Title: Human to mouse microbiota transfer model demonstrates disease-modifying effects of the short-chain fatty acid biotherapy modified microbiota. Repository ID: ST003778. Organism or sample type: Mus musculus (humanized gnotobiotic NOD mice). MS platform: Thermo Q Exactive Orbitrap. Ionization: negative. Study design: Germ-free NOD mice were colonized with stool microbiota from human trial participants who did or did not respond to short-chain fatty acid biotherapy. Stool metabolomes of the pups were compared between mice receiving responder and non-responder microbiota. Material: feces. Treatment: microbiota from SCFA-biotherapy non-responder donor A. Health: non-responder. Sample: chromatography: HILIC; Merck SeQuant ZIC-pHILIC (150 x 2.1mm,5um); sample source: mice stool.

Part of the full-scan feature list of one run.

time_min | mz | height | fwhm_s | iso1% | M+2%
5.20 | 230.1032 | 4.5e5 | 49 | - | -
5.20 | 392.1817 | 4.1e5 | 15 | - | -
5.20 | 392.1355 | 3.9e5 | 32 | - | -
5.20 | 181.0691 | 3.2e5 | 12 | - | -
5.20 | 249.0425 | 3.0e5 | 10 | - | -
5.22 | 375.1773 | 1.6e6 | 39 | - | -
5.22 | 297.0975 | 8.5e5 | 77 | - | -
5.22 | 279.0515 | 4.7e5 | 37 | - | -
5.22 | 396.1021 | 4.2e5 | 13 | - | -
5.22 | 231.1238 | 2.6e5 | 7 | - | -
5.23 | 377.2903 | 3.2e5 | 6 | - | -
5.25 | 338.0889 | 3.1e5 | 7 | - | -
5.25 | 153.0558 | 3.0e5 | 5 | - | -
5.26 | 327.1570 | 3.6e5 | 26 | - | -
5.26 | 406.1973 | 3.6e5 | 5 | - | -
5.26 | 413.1085 | 3.5e5 | 45 | - | -
5.26 | 425.2515 | 2.8e5 | 10 | - | -
5.28 | 225.0768 | 7.4e5 | 82 | - | -
5.28 | 304.0686 | 4.0e5 | 19 | - | -
5.28 | 207.0665 | 3.9e5 | 62 | - | -
5.28 | 374.1247 | 3.7e5 | 19 | - | -
5.28 | 312.1581 | 3.4e5 | 9 | - | -
5.28 | 404.1353 | 3.3e5 | 6 | - | -
5.29 | 235.0614 | 7.1e5 | 72 | - | -
5.29 | 273.0979 | 4.8e5 | 65 | - | -
5.29 | 331.1515 | 3.7e5 | 16 | - | -
5.31 | 298.0929 | 4.0e5 | 21 | - | -
5.31 | 303.0720 | 3.7e5 | 59 | - | -
5.31 | 282.0615 | 3.4e5 | 8 | - | -
5.32 | 229.1444 | 1.2e6 | 32 | - | -
5.32 | 123.9019 | 7.4e5 | 76 | - | -
5.32 | 114.0685 | 5.2e5 | 29 | - | -
5.32 | 320.0774 | 3.3e5 | 8 | - | -
5.32 | 344.1333 | 2.6e5 | 6 | - | -
5.34 | 257.0819 | 2.0e6 | 103 | - | -
5.34 | 284.6479 | 4.0e5 | 9 | - | -
5.34 | 303.1806 | 2.6e5 | 7 | - | -
5.35 | 288.1898 | 1.4e6 | 51 | - | -
5.35 | 409.1898 | 5.2e5 | 12 | - | -
5.35 | 605.4051 | 5.1e5 | 35 | - | -
5.35 | 250.1080 | 4.3e5 | 47 | - | -
5.35 | 352.1041 | 4.3e5 | 67 | - | -
5.37 | 405.0494 | 1.1e6 | 65 | - | -
5.37 | 490.3614 | 9.1e5 | 55 | - | -
5.37 | 475.3705 | 4.6e5 | 31 | - | -
5.37 | 265.0361 | 2.8e5 | 25 | - | -
5.37 | 101.0243 | 2.6e5 | 8 | - | -
5.39 | 247.1549 | 3.3e5 | 18 | - | -
5.39 | 222.0310 | 3.3e5 | 44 | - | -
5.39 | 169.0982 | 2.6e5 | 14 | - | -
5.40 | 242.6088 | 1.3e6 | 9 | - | -
5.40 | 458.2753 | 7.3e5 | 17 | - | -
5.40 | 232.0629 | 5.1e5 | 26 | - | -
5.40 | 125.8997 | 4.6e5 | 64 | - | -
5.40 | 263.1402 | 4.0e5 | 20 | - | -
5.40 | 321.0615 | 3.5e5 | 16 | - | -
5.40 | 355.1759 | 3.0e5 | 13 | - | -
5.40 | 519.3300 | 2.9e5 | 9 | - | -
5.40 | 167.0713 | 2.8e5 | 6 | - | -
5.40 | 271.1307 | 2.6e5 | 15 | - | -
5.42 | 273.1708 | 1.4e6 | 13 | 18 | -
5.42 | 266.0668 | 6.1e5 | 45 | - | -
5.42 | 283.1183 | 3.7e5 | 40 | - | -
5.42 | 267.1231 | 3.5e5 | 14 | - | -
5.42 | 486.2238 | 3.3e5 | 9 | - | -
5.42 | 435.1762 | 3.2e5 | 14 | - | -
5.42 | 410.2272 | 2.8e5 | 6 | - | -
5.43 | 399.1920 | 2.1e6 | 22 | 27 | -
5.43 | 138.0560 | 5.1e5 | 36 | - | -
5.43 | 274.0797 | 4.8e5 | 29 | - | -
5.43 | 322.1424 | 4.4e5 | 31 | - | -
5.43 | 281.1021 | 3.7e5 | 30 | - | -
5.43 | 315.0717 | 3.6e5 | 48 | - | -
5.43 | 432.2416 | 3.3e5 | 7 | - | -
5.43 | 408.1295 | 3.3e5 | 44 | - | -
5.43 | 130.0872 | 3.3e5 | 54 | - | -
5.43 | 289.0932 | 3.0e5 | 17 | - | -
5.43 | 403.2321 | 2.6e5 | 8 | - | -
5.45 | 253.0718 | 2.5e6 | 82 | - | -
5.45 | 94.9805 | 1.5e6 | 106 | - | -
5.45 | 209.0821 | 1.1e6 | 61 | - | -
5.45 | 115.0764 | 1.0e6 | 7 | - | -
5.45 | 302.1721 | 6.5e5 | 32 | - | -
5.45 | 339.1079 | 6.3e5 | 46 | - | -
5.45 | 547.2768 | 6.0e5 | 8 | - | -
5.45 | 279.0993 | 4.9e5 | 26 | - | -
5.45 | 327.1810 | 4.7e5 | 14 | - | -
5.45 | 314.1246 | 4.4e5 | 29 | - | -
5.45 | 167.0200 | 4.2e5 | 38 | - | -
5.45 | 345.1675 | 4.0e5 | 7 | - | -
5.45 | 361.1616 | 3.8e5 | 55 | - | -
5.45 | 393.2642 | 3.6e5 | 6 | - | -
5.45 | 390.1675 | 3.5e5 | 15 | - | -
5.45 | 466.2920 | 3.3e5 | 12 | - | -
5.45 | 187.0975 | 3.3e5 | 27 | - | -
5.45 | 96.9696 | 3.3e5 | 67 | - | -
5.45 | 298.1419 | 3.2e5 | 20 | - | -
5.45 | 312.1443 | 3.2e5 | 15 | - | -
5.45 | 334.1295 | 3.2e5 | 15 | - | -
5.45 | 352.1396 | 3.2e5 | 20 | - | -
5.45 | 265.1446 | 3.1e5 | 18 | - | -
5.45 | 309.0617 | 3.0e5 | 10 | - | -
5.45 | 216.0335 | 2.9e5 | 11 | - | -
5.45 | 369.1917 | 2.9e5 | 8 | - | -
5.45 | 202.1086 | 2.6e5 | 11 | - | -
5.46 | 300.1927 | 6.0e5 | 13 | - | -
5.46 | 330.2033 | 5.0e5 | 19 | - | -
5.46 | 296.1328 | 4.2e5 | 13 | - | -
5.46 | 235.1086 | 3.7e5 | 36 | - | -
5.46 | 540.2545 | 3.5e5 | 12 | - | -
5.46 | 305.1052 | 3.2e5 | 5 | - | -
5.46 | 333.1911 | 3.0e5 | 17 | - | -
5.48 | 294.0980 | 1.3e6 | 86 | - | -
5.48 | 283.0821 | 9.8e5 | 67 | - | -
5.48 | 341.0874 | 9.6e5 | 78 | - | -
5.48 | 265.0918 | 7.6e5 | 41 | - | -
5.48 | 256.0819 | 7.5e5 | 71 | - | -
5.48 | 217.1080 | 7.1e5 | 68 | - | -
5.48 | 367.1513 | 4.2e5 | 5 | - | -
5.48 | 284.0775 | 3.9e5 | 44 | - | -
5.48 | 554.2820 | 3.8e5 | 24 | - | -
5.48 | 360.2110 | 3.5e5 | 10 | - | -
5.48 | 316.1873 | 3.4e5 | 28 | - | -
5.48 | 248.0579 | 3.2e5 | 39 | - | -
5.48 | 231.0873 | 3.1e5 | 44 | - | -
5.48 | 172.0979 | 3.0e5 | 38 | - | -
5.48 | 275.0773 | 2.9e5 | 9 | - | -
5.49 | 285.0622 | 9.1e5 | 77 | - | -
5.49 | 193.0507 | 5.6e5 | 66 | - | -
5.49 | 301.0564 | 5.3e5 | 57 | - | -
5.49 | 172.1108 | 4.0e5 | 5 | - | -
5.49 | 369.1182 | 4.0e5 | 16 | - | -
5.49 | 268.1189 | 3.5e5 | 49 | - | -
5.49 | 329.1047 | 3.5e5 | 65 | - | -
5.49 | 87.0087 | 3.4e5 | 69 | - | -
5.49 | 320.1343 | 3.1e5 | 14 | - | -
5.49 | 375.2016 | 2.8e5 | 28 | - | -
5.49 | 218.0473 | 2.7e5 | 9 | - | -
5.51 | 195.0297 | 8.5e5 | 53 | - | -
5.51 | 259.0826 | 7.5e5 | 83 | - | -
5.51 | 208.0614 | 6.2e5 | 66 | - | -
5.51 | 243.0513 | 5.7e5 | 64 | - | -
5.51 | 290.1030 | 4.8e5 | 63 | - | -
5.51 | 222.0769 | 4.5e5 | 78 | - | -
5.51 | 300.1085 | 4.3e5 | 60 | - | -
5.51 | 332.1824 | 3.7e5 | 25 | - | -
5.51 | 434.1453 | 3.2e5 | 22 | - | -
5.51 | 296.0857 | 3.2e5 | 35 | - | -
5.51 | 308.0772 | 3.0e5 | 4 | - | -
5.52 | 250.0720 | 1.5e6 | 68 | - | -
5.52 | 210.0771 | 1.2e6 | 75 | - | -
5.52 | 189.0767 | 6.7e5 | 63 | - | -
5.52 | 207.0120 | 6.6e5 | 44 | - | -
5.52 | 310.1422 | 3.5e5 | 7 | - | -
5.52 | 255.0664 | 3.3e5 | 38 | - | -
5.52 | 393.2859 | 2.8e5 | 11 | - | -
5.54 | 257.1387 | 5.7e5 | 35 | - | -
5.54 | 215.1290 | 3.0e5 | 54 | - | -
5.54 | 203.0924 | 2.6e5 | 9 | - | -
5.55 | 299.0763 | 4.5e5 | 74 | - | -
5.55 | 465.3033 | 2.6e5 | 14 | - | -
5.57 | 179.0348 | 1.6e6 | 65 | - | -
5.57 | 312.1080 | 5.1e5 | 82 | - | -
5.57 | 121.0582 | 2.7e5 | 5 | - | -
5.58 | 200.0565 | 2.7e5 | 8 | - | -
5.60 | 247.1193 | 8.3e5 | 55 | - | -
5.60 | 313.0923 | 6.4e5 | 79 | - | -
5.60 | 143.0713 | 2.6e5 | 10 | - | -
5.63 | 166.0545 | 9.7e5 | 147 | - | -
5.63 | 298.1297 | 3.1e5 | 11 | - | -
5.64 | 215.0479 | 3.1e5 | 10 | - | -
5.64 | 390.1191 | 3.1e5 | 25 | - | -
5.67 | 201.0768 | 4.7e5 | 81 | - | -
5.67 | 153.0192 | 3.2e5 | 45 | - | -
5.67 | 521.1292 | 2.6e5 | 32 | - | -
5.69 | 393.1659 | 2.8e5 | 25 | - | -
5.70 | 396.1291 | 3.6e5 | 75 | - | -
5.70 | 308.0769 | 2.6e5 | 6 | - | -
5.72 | 190.0544 | 1.6e6 | 47 | - | -
5.72 | 343.1031 | 1.4e6 | 66 | - | -
5.72 | 267.0510 | 1.3e6 | 83 | - | -
5.72 | 256.1182 | 1.3e6 | 73 | - | -
5.72 | 380.1337 | 5.4e5 | 88 | - | -
5.72 | 301.0926 | 4.4e5 | 48 | - | -
5.72 | 299.1275 | 3.6e5 | 35 | - | -
5.73 | 198.0771 | 9.0e5 | 70 | - | -
5.73 | 410.1452 | 2.8e5 | 37 | - | -
5.73 | 313.1413 | 2.7e5 | 30 | - | -
5.75 | 222.0887 | 3.3e5 | 50 | - | -
5.75 | 247.0824 | 3.2e5 | 45 | - | -
5.75 | 323.1618 | 3.2e5 | 12 | - | -
5.75 | 275.0774 | 3.1e5 | 52 | - | -
5.76 | 420.1298 | 3.9e5 | 43 | - | -
5.76 | 380.0995 | 3.9e5 | 65 | - | -
5.76 | 235.0817 | 2.6e5 | 15 | - | -
5.78 | 238.0719 | 9.8e5 | 80 | - | -
5.78 | 141.0557 | 2.8e5 | 52 | - | -
5.79 | 258.6565 | 3.5e5 | 23 | - | -
5.79 | 203.0834 | 3.2e5 | 28 | - | -
5.81 | 144.0454 | 4.6e5 | 60 | - | -
